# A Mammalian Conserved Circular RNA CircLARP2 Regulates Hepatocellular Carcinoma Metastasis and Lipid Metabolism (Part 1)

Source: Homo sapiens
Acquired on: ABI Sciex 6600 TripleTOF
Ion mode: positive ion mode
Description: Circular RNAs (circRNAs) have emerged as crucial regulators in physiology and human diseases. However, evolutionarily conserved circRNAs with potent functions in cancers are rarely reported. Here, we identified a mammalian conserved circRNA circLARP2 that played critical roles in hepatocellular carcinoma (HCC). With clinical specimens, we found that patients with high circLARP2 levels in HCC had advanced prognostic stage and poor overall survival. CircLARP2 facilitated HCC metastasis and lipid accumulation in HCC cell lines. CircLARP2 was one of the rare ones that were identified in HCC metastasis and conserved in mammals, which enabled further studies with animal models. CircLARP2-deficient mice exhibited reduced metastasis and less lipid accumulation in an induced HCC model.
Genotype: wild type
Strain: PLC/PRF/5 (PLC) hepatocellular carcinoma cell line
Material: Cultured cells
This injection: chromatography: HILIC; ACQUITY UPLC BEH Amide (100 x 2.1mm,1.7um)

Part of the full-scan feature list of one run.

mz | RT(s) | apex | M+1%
1189.937 | 328 | 2.1e3 | -
766.922 | 328 | 2.1e3 | -
136.075 | 328 | 2.1e3 | -
657.974 | 328 | 2.0e3 | -
886.946 | 328 | 2.0e3 | -
860.988 | 328 | 1.9e3 | -
1160.905 | 328 | 1.9e3 | 65
578.957 | 328 | 6.8e3 | -
509.947 | 328 | 5.9e3 | -
628.954 | 328 | 3.4e3 | -
931.937 | 328 | 3.2e3 | -
943.920 | 328 | 3.2e3 | -
718.944 | 328 | 3.1e3 | -
820.914 | 328 | 3.1e3 | -
262.978 | 328 | 2.8e3 | -
633.451 | 328 | 2.7e3 | 60
468.946 | 328 | 2.6e3 | -
800.955 | 328 | 2.6e3 | -
751.959 | 328 | 2.5e3 | -
301.140 | 328 | 2.3e3 | -
254.981 | 328 | 2.2e3 | -
587.956 | 328 | 2.0e3 | -
1066.925 | 328 | 1.9e3 | -
599.935 | 328 | 1.8e3 | -
414.954 | 329 | 6.9e3 | -
832.891 | 329 | 5.9e3 | -
603.929 | 329 | 5.8e3 | -
685.933 | 329 | 5.2e3 | -
120.965 | 329 | 5.1e3 | -
767.933 | 329 | 4.8e3 | -
546.954 | 329 | 4.6e3 | -
326.056 | 329 | 4.0e3 | -
914.897 | 329 | 3.9e3 | -
660.958 | 329 | 3.6e3 | -
160.033 | 329 | 3.5e3 | -
779.913 | 329 | 3.2e3 | -
656.910 | 329 | 3.2e3 | -
162.049 | 329 | 3.0e3 | -
861.915 | 329 | 2.7e3 | -
902.917 | 329 | 2.6e3 | -
996.900 | 329 | 2.4e3 | -
684.918 | 329 | 2.2e3 | -
640.941 | 329 | 2.1e3 | -
850.439 | 329 | 1.9e3 | -
791.899 | 329 | 1.9e3 | -
480.925 | 330 | 1.3e4 | 12
250.949 | 330 | 1.0e4 | -
496.956 | 330 | 9.9e3 | -
398.922 | 330 | 9.8e3 | -
332.951 | 330 | 9.2e3 | -
232.169 | 330 | 7.6e3 | -
668.890 | 330 | 6.0e3 | -
308.932 | 330 | 5.8e3 | -
344.983 | 330 | 5.2e3 | -
521.925 | 330 | 4.4e3 | -
602.922 | 330 | 3.4e3 | -
697.911 | 330 | 3.3e3 | -
738.910 | 330 | 3.2e3 | -
710.958 | 330 | 3.2e3 | -
300.944 | 330 | 2.8e3 | -
615.908 | 330 | 2.7e3 | -
390.933 | 330 | 2.5e3 | -
1078.901 | 330 | 2.3e3 | -
267.107 | 330 | 2.3e3 | -
355.154 | 330 | 2.2e3 | -
709.889 | 330 | 2.0e3 | -
873.902 | 330 | 1.9e3 | -
426.985 | 330 | 1.8e3 | -
356.063 | 330 | 1.8e3 | -
192.098 | 330 | 1.5e4 | -
250.947 | 330 | 1.1e4 | -
316.919 | 330 | 9.5e3 | -
144.048 | 330 | 6.1e3 | -
750.898 | 330 | 5.9e3 | -
464.949 | 330 | 4.2e3 | -
291.098 | 330 | 4.1e3 | -
586.887 | 330 | 4.0e3 | -
438.916 | 330 | 3.2e3 | -
234.916 | 330 | 3.0e3 | -
520.915 | 330 | 2.9e3 | -
504.882 | 330 | 2.9e3 | -
660.905 | 330 | 2.5e3 | -
242.962 | 330 | 2.5e3 | -
564.003 | 330 | 2.4e3 | -
218.940 | 330 | 2.2e3 | -
774.857 | 330 | 2.0e3 | -
856.857 | 330 | 1.8e3 | -
208.073 | 331 | 1.2e4 | -
144.927 | 331 | 7.5e3 | -
478.006 | 331 | 2.6e3 | -
176.064 | 331 | 2.1e3 | -
233.169 | 331 | 1.8e3 | -
544.032 | 332 | 1.1e4 | -
343.023 | 332 | 1.1e4 | -
462.030 | 332 | 9.5e3 | -
170.115 | 332 | 7.6e3 | 12
313.996 | 332 | 7.1e3 | -
485.989 | 332 | 5.6e3 | -
338.981 | 332 | 5.4e3 | -
420.982 | 332 | 5.1e3 | -
